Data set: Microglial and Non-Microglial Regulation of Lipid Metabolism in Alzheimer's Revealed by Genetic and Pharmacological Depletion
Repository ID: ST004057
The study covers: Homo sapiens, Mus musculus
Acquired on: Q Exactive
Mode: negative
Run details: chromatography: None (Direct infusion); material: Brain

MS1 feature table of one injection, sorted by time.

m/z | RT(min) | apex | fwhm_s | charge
870.925 | 0.99 | 3.9e4 | 6 | -
887.844 | 0.99 | 3.8e4 | 30 | -
642.942 | 0.99 | 3.8e4 | 17 | -
669.474 | 0.99 | 3.7e4 | 6 | -
805.471 | 0.99 | 3.5e4 | 12 | -
960.931 | 0.99 | 3.5e4 | 24 | -
838.537 | 0.99 | 3.3e4 | 7 | -
800.561 | 0.99 | 3.3e4 | 6 | -
910.549 | 0.99 | 3.3e4 | 17 | -
877.528 | 0.99 | 3.2e4 | 28 | -
830.624 | 0.99 | 3.1e4 | 23 | -
851.609 | 0.99 | 2.8e4 | 13 | -
681.500 | 0.99 | 2.8e4 | 4 | -
898.485 | 0.99 | 2.6e4 | 7 | -
834.576 | 0.99 | 2.5e4 | 10 | -
641.525 | 0.99 | 2.5e4 | 4 | -
721.500 | 0.99 | 2.3e4 | 4 | -
820.331 | 0.99 | 2.3e4 | 7 | -
760.413 | 0.99 | 3.7e4 | 6 | -
609.947 | 0.99 | 3.4e4 | 6 | -
776.476 | 0.99 | 2.9e4 | 3 | -
770.932 | 0.99 | 2.8e4 | 12 | -
873.519 | 0.99 | 2.6e4 | 4 | -
833.505 | 0.99 | 2.5e4 | 17 | -
527.444 | 0.99 | 2.5e4 | 14 | -
765.536 | 1.00 | 3.2e4 | 3 | -
821.606 | 1.00 | 1.9e4 | 5 | -
886.919 | 1.01 | 4.6e4 | 24 | -
633.501 | 1.01 | 4.5e4 | 6 | -
955.926 | 1.01 | 3.1e4 | 4 | -
769.459 | 1.01 | 2.8e4 | 3 | -
889.667 | 1.02 | 3.2e4 | 8 | -
854.930 | 1.05 | 1.0e5 | 6 | -
820.929 | 1.05 | 9.3e4 | 8 | -
695.473 | 1.05 | 8.7e4 | 8 | -
848.650 | 1.05 | 7.2e4 | 5 | -
813.537 | 1.05 | 5.8e4 | 6 | -
881.536 | 1.05 | 5.4e4 | 4 | -
887.607 | 1.05 | 5.3e4 | 3 | -
921.612 | 1.05 | 5.1e4 | 10 | -
752.555 | 1.05 | 5.1e4 | 20 | -
976.925 | 1.05 | 4.9e4 | 2 | -
970.917 | 1.05 | 4.5e4 | 3 | -
568.436 | 1.05 | 4.4e4 | 8 | -
849.593 | 1.05 | 4.3e4 | 10 | -
747.432 | 1.05 | 3.6e4 | 11 | -
919.596 | 1.05 | 3.6e4 | 7 | -
877.623 | 1.05 | 3.1e4 | 7 | -
532.296 | 1.05 | 3.1e4 | 16 | -
783.529 | 1.05 | 3.1e4 | 11 | -
818.334 | 1.05 | 2.9e4 | 8 | -
847.502 | 1.05 | 2.6e4 | 9 | -
746.555 | 1.05 | 2.5e4 | 2 | -
908.448 | 1.05 | 2.3e4 | 4 | -
954.923 | 1.05 | 1.3e5 | 6 | -
754.938 | 1.05 | 7.3e4 | 6 | -
683.590 | 1.05 | 7.0e4 | 14 | -
780.553 | 1.05 | 5.9e4 | 6 | -
602.516 | 1.05 | 5.8e4 | 17 | -
528.306 | 1.05 | 4.1e4 | 14 | -
537.265 | 1.05 | 3.3e4 | 17 | -
754.494 | 1.05 | 3.0e4 | 2 | -
754.512 | 1.05 | 3.0e4 | 3 | -
728.628 | 1.05 | 2.9e4 | 5 | -
506.322 | 1.05 | 2.8e4 | 7 | -
864.565 | 1.05 | 2.7e4 | 8 | -
832.541 | 1.05 | 2.3e4 | 4 | -
821.542 | 1.09 | 7.4e4 | 5 | -
876.666 | 1.09 | 4.8e4 | 5 | 1
509.373 | 1.09 | 3.1e4 | 6 | -
874.604 | 1.09 | 1.9e4 | 5 | -
549.317 | 1.10 | 1.3e5 | 4 | 1
762.518 | 1.10 | 1.3e5 | 6 | 1
657.519 | 1.10 | 1.3e5 | 4 | -
758.485 | 1.10 | 1.3e5 | 5 | -
893.486 | 1.10 | 1.2e5 | 5 | -
760.510 | 1.10 | 1.2e5 | 5 | -
830.518 | 1.10 | 1.2e5 | 5 | 1
843.546 | 1.10 | 1.2e5 | 5 | -
500.960 | 1.10 | 1.2e5 | 4 | -
763.549 | 1.10 | 1.2e5 | 5 | -
882.527 | 1.10 | 1.2e5 | 4 | -
752.496 | 1.10 | 1.1e5 | 5 | 1
754.571 | 1.10 | 1.1e5 | 4 | 1
805.511 | 1.10 | 1.1e5 | 5 | -
786.847 | 1.10 | 1.1e5 | 4 | -
544.314 | 1.10 | 1.1e5 | 5 | 1
530.299 | 1.10 | 1.1e5 | 4 | -
745.435 | 1.10 | 1.0e5 | 5 | -
830.543 | 1.10 | 9.5e4 | 6 | -
886.604 | 1.10 | 9.5e4 | 5 | -
858.618 | 1.10 | 9.5e4 | 4 | 1
852.838 | 1.10 | 9.3e4 | 4 | -
595.437 | 1.10 | 8.8e4 | 4 | -
724.517 | 1.10 | 8.5e4 | 4 | -
568.436 | 1.10 | 8.3e4 | 2 | -
832.639 | 1.10 | 8.2e4 | 6 | -
820.929 | 1.10 | 8.1e4 | 6 | -
821.485 | 1.10 | 8.1e4 | 5 | -
823.523 | 1.10 | 7.5e4 | 5 | -
876.619 | 1.10 | 7.3e4 | 4 | -
627.376 | 1.10 | 7.1e4 | 5 | -
878.493 | 1.10 | 7.1e4 | 3 | 1
654.944 | 1.10 | 7.0e4 | 5 | -
832.499 | 1.10 | 6.9e4 | 3 | -
843.527 | 1.10 | 6.9e4 | 8 | -
737.393 | 1.10 | 6.9e4 | 5 | -
795.567 | 1.10 | 6.8e4 | 5 | -
767.396 | 1.10 | 6.5e4 | 5 | -
720.936 | 1.10 | 6.5e4 | 5 | -
902.598 | 1.10 | 6.3e4 | 5 | 1
968.939 | 1.10 | 6.3e4 | 5 | -
629.544 | 1.10 | 6.3e4 | 4 | -
921.612 | 1.10 | 6.3e4 | 3 | -
904.443 | 1.10 | 6.3e4 | 4 | -
528.306 | 1.10 | 6.2e4 | 2 | -
806.566 | 1.10 | 6.0e4 | 3 | 1
804.468 | 1.10 | 6.0e4 | 4 | -
842.623 | 1.10 | 6.0e4 | 6 | -
870.924 | 1.10 | 5.9e4 | 5 | -
785.505 | 1.10 | 5.9e4 | 5 | -
603.473 | 1.10 | 5.9e4 | 2 | -
821.625 | 1.10 | 5.8e4 | 5 | -
970.916 | 1.10 | 5.7e4 | 4 | -
581.421 | 1.10 | 5.7e4 | 4 | -
922.604 | 1.10 | 5.6e4 | 4 | -
813.538 | 1.10 | 5.6e4 | 5 | -
800.477 | 1.10 | 5.5e4 | 5 | -
801.499 | 1.10 | 5.5e4 | 4 | -
524.296 | 1.10 | 5.3e4 | 3 | -
632.508 | 1.10 | 5.3e4 | 6 | -
918.593 | 1.10 | 5.3e4 | 5 | -
906.439 | 1.10 | 5.2e4 | 5 | -
998.647 | 1.10 | 5.2e4 | 4 | -
878.518 | 1.10 | 5.1e4 | 3 | 1
630.492 | 1.10 | 5.0e4 | 4 | -
825.520 | 1.10 | 5.0e4 | 4 | -
793.556 | 1.10 | 5.0e4 | 5 | -
757.590 | 1.10 | 5.0e4 | 2 | -
709.454 | 1.10 | 4.9e4 | 4 | -
579.445 | 1.10 | 4.8e4 | 7 | -
737.532 | 1.10 | 4.8e4 | 6 | -
782.563 | 1.10 | 4.8e4 | 4 | -
609.946 | 1.10 | 4.7e4 | 4 | -
916.506 | 1.10 | 4.7e4 | 5 | -
880.423 | 1.10 | 4.7e4 | 4 | -
820.462 | 1.10 | 4.6e4 | 5 | 1
633.501 | 1.10 | 4.5e4 | 5 | -
876.932 | 1.10 | 4.5e4 | 4 | -
684.584 | 1.10 | 4.5e4 | 13 | -
630.537 | 1.10 | 4.5e4 | 11 | -
559.950 | 1.10 | 4.4e4 | 2 | -
872.516 | 1.10 | 4.4e4 | 5 | -
926.929 | 1.10 | 4.4e4 | 5 | -
893.581 | 1.10 | 4.4e4 | 5 | -
865.497 | 1.10 | 4.3e4 | 6 | -
892.612 | 1.10 | 4.3e4 | 4 | -
808.584 | 1.10 | 4.2e4 | 8 | -
842.929 | 1.10 | 4.2e4 | 4 | -
936.915 | 1.10 | 4.2e4 | 5 | -
509.953 | 1.10 | 4.1e4 | 4 | -
738.387 | 1.10 | 4.1e4 | 5 | -
898.486 | 1.10 | 4.1e4 | 4 | -
734.530 | 1.10 | 4.0e4 | 5 | -
592.946 | 1.10 | 4.0e4 | 9 | -
976.925 | 1.10 | 3.9e4 | 5 | -
860.937 | 1.10 | 3.9e4 | 4 | -
874.486 | 1.10 | 3.7e4 | 7 | -
796.373 | 1.10 | 3.7e4 | 5 | -
656.572 | 1.10 | 3.7e4 | 4 | -
720.856 | 1.10 | 3.6e4 | 4 | -
850.518 | 1.10 | 3.6e4 | 15 | -
556.314 | 1.10 | 3.5e4 | 6 | -
987.916 | 1.10 | 3.5e4 | 5 | -
785.486 | 1.10 | 3.5e4 | 10 | 1
918.830 | 1.10 | 3.5e4 | 5 | -
910.548 | 1.10 | 3.4e4 | 5 | -
537.265 | 1.10 | 3.3e4 | 5 | -
920.589 | 1.10 | 3.2e4 | 6 | -
730.561 | 1.10 | 3.2e4 | 3 | -
513.340 | 1.10 | 3.2e4 | 3 | -
721.500 | 1.10 | 3.1e4 | 3 | -
872.634 | 1.10 | 3.0e4 | 6 | -
851.493 | 1.10 | 2.9e4 | 2 | -
858.654 | 1.10 | 2.9e4 | 6 | -
826.936 | 1.10 | 2.8e4 | 9 | -
870.617 | 1.10 | 2.8e4 | 5 | -
911.463 | 1.10 | 2.7e4 | 3 | -
890.680 | 1.10 | 2.5e4 | 4 | -
898.505 | 1.12 | 3.7e4 | 5 | -
866.515 | 1.12 | 2.5e4 | 6 | -
632.445 | 1.12 | 2.5e4 | 5 | -
795.531 | 1.12 | 2.3e4 | 3 | -
986.912 | 1.13 | 1.2e5 | 5 | -
754.938 | 1.13 | 8.8e4 | 5 | -
848.650 | 1.13 | 6.0e4 | 6 | -
554.951 | 1.13 | 5.6e4 | 5 | -
822.537 | 1.13 | 4.7e4 | 5 | 1
888.555 | 1.13 | 3.7e4 | 5 | -
704.941 | 1.13 | 3.6e4 | 5 | -
934.938 | 1.13 | 3.5e4 | 12 | -
942.922 | 1.13 | 3.4e4 | 4 | -
955.927 | 1.13 | 2.8e4 | 5 | -
754.549 | 1.13 | 2.7e4 | 5 | -
923.608 | 1.13 | 2.4e4 | 3 | -
604.948 | 1.13 | 2.4e4 | 8 | -
888.932 | 1.13 | 2.3e4 | 10 | -
776.477 | 1.13 | 2.0e4 | 4 | -
856.516 | 1.13 | 1.8e4 | 3 | -
820.621 | 1.14 | 4.3e4 | 5 | -
788.940 | 1.14 | 2.2e4 | 4 | -
641.524 | 1.14 | 1.8e4 | 4 | -
769.499 | 1.15 | 2.4e4 | 5 | -
532.296 | 1.15 | 2.3e4 | 4 | -
879.496 | 1.15 | 1.5e4 | 5 | -
688.946 | 1.16 | 1.8e4 | 6 | -
806.499 | 1.16 | 1.4e4 | 4 | -
802.493 | 1.16 | 1.1e4 | 6 | -
820.331 | 1.18 | 1.3e4 | 3 | -
702.468 | 1.19 | 2.0e4 | 14 | -
730.561 | 1.19 | 1.5e4 | 3 | -
847.502 | 1.19 | 1.4e4 | 3 | -
800.562 | 1.19 | 1.4e4 | 4 | -
913.459 | 1.19 | 1.3e4 | 4 | -
821.466 | 1.19 | 1.3e4 | 4 | -
901.539 | 1.19 | 1.2e4 | 4 | -
550.320 | 1.20 | 1.4e4 | 4 | -
831.486 | 1.20 | 1.3e4 | 8 | -
655.504 | 1.25 | 1.8e4 | 3 | -
795.530 | 1.25 | 1.7e4 | 5 | -
758.566 | 1.26 | 1.6e4 | 3 | -
769.459 | 1.26 | 1.3e4 | 4 | -
798.369 | 1.26 | 1.2e4 | 3 | -
822.558 | 1.28 | 5.8e4 | 19 | -
877.623 | 1.28 | 3.1e4 | 4 | -
910.934 | 1.28 | 2.8e4 | 9 | -
826.936 | 1.28 | 2.6e4 | 4 | -
893.617 | 1.28 | 2.6e4 | 13 | -
880.607 | 1.28 | 2.5e4 | 5 | -
888.932 | 1.28 | 2.5e4 | 10 | -
848.561 | 1.28 | 2.5e4 | 7 | -
868.946 | 1.28 | 2.5e4 | 4 | -
848.516 | 1.28 | 2.4e4 | 9 | -
851.609 | 1.28 | 2.3e4 | 6 | -
847.502 | 1.28 | 2.2e4 | 5 | -
628.380 | 1.28 | 2.2e4 | 6 | -
721.500 | 1.28 | 2.1e4 | 10 | -
596.440 | 1.28 | 2.1e4 | 3 | -
845.606 | 1.28 | 2.0e4 | 6 | -
918.830 | 1.28 | 1.9e4 | 6 | -
917.510 | 1.29 | 2.1e4 | 5 | -
559.950 | 1.30 | 3.3e4 | 7 | -
720.856 | 1.30 | 2.4e4 | 5 | -
767.516 | 1.31 | 8.1e4 | 8 | -
808.583 | 1.31 | 5.5e4 | 5 | -
755.575 | 1.31 | 4.5e4 | 6 | -
934.937 | 1.31 | 3.9e4 | 7 | -
833.502 | 1.31 | 3.6e4 | 3 | -
659.944 | 1.31 | 2.9e4 | 8 | -
604.513 | 1.31 | 2.8e4 | 11 | -
900.435 | 1.31 | 2.4e4 | 4 | -
626.525 | 1.31 | 2.2e4 | 3 | -
824.527 | 1.31 | 2.1e4 | 9 | -
506.322 | 1.31 | 2.0e4 | 6 | -
680.572 | 1.31 | 1.8e4 | 6 | -
699.603 | 1.31 | 1.7e4 | 4 | -
798.555 | 1.33 | 9.8e4 | 5 | -
524.275 | 1.33 | 1.3e5 | 7 | -
500.960 | 1.33 | 9.0e4 | 8 | -
818.543 | 1.33 | 6.5e4 | 7 | -
577.448 | 1.33 | 5.4e4 | 9 | -
752.556 | 1.33 | 3.7e4 | 5 | -
726.942 | 1.33 | 3.2e4 | 6 | -
849.593 | 1.33 | 2.9e4 | 7 | -
880.424 | 1.33 | 2.5e4 | 6 | -
713.618 | 1.33 | 2.4e4 | 5 | -
952.928 | 1.33 | 2.4e4 | 12 | -
792.565 | 1.33 | 2.4e4 | 15 | -
718.526 | 1.33 | 2.3e4 | 4 | -
844.483 | 1.33 | 2.3e4 | 4 | -
526.955 | 1.33 | 2.2e4 | 6 | -
801.481 | 1.33 | 2.2e4 | 7 | -
759.469 | 1.33 | 2.1e4 | 4 | -
879.522 | 1.33 | 2.0e4 | 4 | -
870.617 | 1.33 | 1.8e4 | 3 | -
810.539 | 1.34 | 2.7e4 | 15 | -
923.608 | 1.34 | 2.5e4 | 4 | -
567.405 | 1.34 | 1.8e4 | 3 | -
834.576 | 1.34 | 1.7e4 | 6 | -
833.607 | 1.36 | 7.9e4 | 7 | -
822.537 | 1.36 | 3.6e4 | 9 | -
688.946 | 1.36 | 3.2e4 | 6 | -
850.516 | 1.36 | 3.0e4 | 4 | -
659.517 | 1.36 | 2.6e4 | 6 | -
864.564 | 1.36 | 2.5e4 | 5 | -
890.680 | 1.36 | 2.3e4 | 9 | -
876.483 | 1.36 | 2.3e4 | 6 | -
747.432 | 1.36 | 2.2e4 | 13 | -
877.669 | 1.36 | 2.2e4 | 11 | -
850.567 | 1.36 | 2.1e4 | 10 | -
776.545 | 1.37 | 4.9e4 | 8 | -
825.520 | 1.37 | 3.4e4 | 9 | -
556.314 | 1.37 | 3.3e4 | 4 | -
765.538 | 1.37 | 3.3e4 | 7 | -
875.489 | 1.37 | 1.5e4 | 4 | -
869.562 | 1.40 | 1.3e5 | 4 | -
729.560 | 1.40 | 1.2e5 | 5 | -
816.572 | 1.40 | 1.1e5 | 4 | -
820.929 | 1.40 | 1.0e5 | 2 | -
843.546 | 1.40 | 1.0e5 | 5 | -
500.960 | 1.40 | 9.4e4 | 2 | -
786.848 | 1.40 | 8.2e4 | 2 | -
816.608 | 1.40 | 7.2e4 | 4 | 1
756.588 | 1.40 | 7.0e4 | 5 | -
858.619 | 1.40 | 6.8e4 | 8 | -
894.482 | 1.40 | 6.6e4 | 4 | -
902.598 | 1.40 | 6.3e4 | 2 | -
764.556 | 1.40 | 6.1e4 | 5 | -
838.624 | 1.40 | 6.1e4 | 5 | -
894.573 | 1.40 | 6.0e4 | 2 | -
863.562 | 1.40 | 5.9e4 | 5 | -
970.917 | 1.40 | 5.3e4 | 2 | -
820.462 | 1.40 | 5.0e4 | 6 | -
976.925 | 1.40 | 4.9e4 | 3 | -
960.930 | 1.40 | 4.9e4 | 5 | -
683.467 | 1.40 | 4.7e4 | 2 | -
525.279 | 1.40 | 4.6e4 | 2 | -
881.514 | 1.40 | 4.6e4 | 3 | -
794.598 | 1.40 | 4.5e4 | 5 | -
888.555 | 1.40 | 4.2e4 | 6 | -
876.583 | 1.40 | 4.0e4 | 5 | -
842.929 | 1.40 | 3.7e4 | 4 | -
850.520 | 1.40 | 3.3e4 | 8 | 1
721.501 | 1.40 | 2.9e4 | 2 | -
513.340 | 1.40 | 2.2e4 | 4 | -
727.544 | 1.41 | 1.3e5 | 4 | -
784.501 | 1.41 | 1.2e5 | 4 | -
850.631 | 1.41 | 1.2e5 | 4 | 1
842.525 | 1.41 | 1.1e5 | 3 | -
631.504 | 1.41 | 1.1e5 | 5 | -
776.555 | 1.41 | 1.1e5 | 2 | -
765.524 | 1.41 | 9.7e4 | 3 | -
882.527 | 1.41 | 9.6e4 | 4 | -
830.519 | 1.41 | 8.6e4 | 4 | -
825.498 | 1.41 | 8.6e4 | 4 | -
805.511 | 1.41 | 8.3e4 | 4 | -
737.505 | 1.41 | 8.0e4 | 2 | -
863.610 | 1.41 | 7.6e4 | 3 | -
968.940 | 1.41 | 7.3e4 | 2 | -
627.376 | 1.41 | 6.7e4 | 4 | -
554.951 | 1.41 | 6.6e4 | 3 | -
781.533 | 1.41 | 6.5e4 | 4 | -
793.530 | 1.41 | 6.0e4 | 3 | -
595.437 | 1.41 | 5.6e4 | 4 | -
780.553 | 1.41 | 5.5e4 | 5 | 1
629.544 | 1.41 | 5.3e4 | 3 | -
892.612 | 1.41 | 5.0e4 | 5 | -
942.922 | 1.41 | 4.7e4 | 2 | -
801.499 | 1.41 | 4.7e4 | 4 | -
542.949 | 1.41 | 4.7e4 | 5 | -
592.946 | 1.41 | 4.7e4 | 7 | -
658.523 | 1.41 | 4.6e4 | 3 | -
887.607 | 1.41 | 4.6e4 | 4 | -
860.937 | 1.41 | 4.5e4 | 4 | -
709.454 | 1.41 | 4.5e4 | 4 | -
874.486 | 1.41 | 4.5e4 | 4 | -
992.919 | 1.41 | 4.4e4 | 4 | -
815.552 | 1.41 | 4.3e4 | 3 | -
742.937 | 1.41 | 4.3e4 | 5 | -
620.942 | 1.41 | 4.0e4 | 4 | -
692.939 | 1.41 | 3.9e4 | 5 | -
878.427 | 1.41 | 3.8e4 | 3 | -
831.546 | 1.41 | 3.7e4 | 5 | -
884.444 | 1.41 | 3.7e4 | 3 | -
770.932 | 1.41 | 3.4e4 | 6 | -
779.478 | 1.41 | 3.4e4 | 2 | -
874.650 | 1.41 | 3.1e4 | 10 | -
898.506 | 1.41 | 3.1e4 | 3 | -
958.916 | 1.41 | 3.1e4 | 5 | -
872.634 | 1.41 | 2.9e4 | 21 | -
724.429 | 1.41 | 2.9e4 | 9 | -
904.594 | 1.41 | 2.9e4 | 5 | -
588.473 | 1.41 | 2.8e4 | 4 | -
783.529 | 1.41 | 2.7e4 | 3 | -
814.513 | 1.41 | 2.6e4 | 5 | -
654.556 | 1.41 | 2.0e4 | 3 | -
754.512 | 1.42 | 2.9e4 | 12 | -
904.443 | 1.44 | 3.9e4 | 3 | -
630.537 | 1.44 | 3.4e4 | 3 | -
532.296 | 1.44 | 3.3e4 | 6 | -
546.312 | 1.44 | 3.1e4 | 4 | -
889.667 | 1.44 | 3.0e4 | 4 | -
844.484 | 1.44 | 2.3e4 | 6 | -
792.527 | 1.50 | 1.3e5 | 3 | -
954.923 | 1.50 | 1.3e5 | 3 | 1
777.561 | 1.50 | 1.3e5 | 3 | -
657.520 | 1.50 | 1.0e5 | 3 | -
754.571 | 1.50 | 1.0e5 | 3 | 1
866.542 | 1.50 | 9.9e4 | 3 | 1
754.938 | 1.50 | 9.9e4 | 3 | -
